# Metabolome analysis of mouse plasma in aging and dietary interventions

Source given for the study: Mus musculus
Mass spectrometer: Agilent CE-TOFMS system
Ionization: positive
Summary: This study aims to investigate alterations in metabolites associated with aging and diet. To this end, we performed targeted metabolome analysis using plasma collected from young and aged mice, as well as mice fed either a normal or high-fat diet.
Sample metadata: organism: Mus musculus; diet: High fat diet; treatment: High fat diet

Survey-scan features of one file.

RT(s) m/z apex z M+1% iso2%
2489 66.606 4.5e3 - - -
2489 385.297 2.9e3 - - -
2490 487.365 2.9e3 - - -
2492 311.254 4.6e3 - - -
2492 68.071 2.5e3 - - -
2492 195.026 2.3e3 - - -
2492 107.069 3.6e3 - - -
2493 355.280 6.1e3 - - -
2493 64.016 2.8e3 - - -
2494 66.502 5.1e3 - - -
2494 97.211 2.3e3 - - -
2495 66.851 3.5e3 - - -
2496 311.260 4.1e3 - - -
2496 162.995 4.1e3 - - -
2496 101.012 3.1e3 - - -
2497 68.023 4.2e3 - - -
2498 66.973 3.1e3 - - -
2498 355.287 5.4e3 - - -
2499 66.606 4.6e3 - - -
2499 66.794 3.8e3 - - -
2500 107.072 3.3e3 - - -
2501 125.039 3.1e3 - - -
2503 68.021 3.6e3 - - -
2504 311.254 4.5e3 - - -
2504 101.009 2.7e3 - - -
2505 162.995 3.6e3 - - -
2505 251.079 2.3e3 - - -
2508 66.559 5.0e3 - - -
2508 66.978 3.2e3 - - -
2509 297.245 2.6e3 - - -
2511 65.920 9.9e3 - - -
2512 311.260 4.3e3 - - -
2513 66.160 1.3e4 - - -
2513 182.032 3.0e3 - - -
2514 66.512 5.1e3 - - -
2514 68.023 3.8e3 - - -
2515 297.238 2.6e3 - - -
2515 203.083 2.6e3 - - -
2516 66.188 1.3e4 - - -
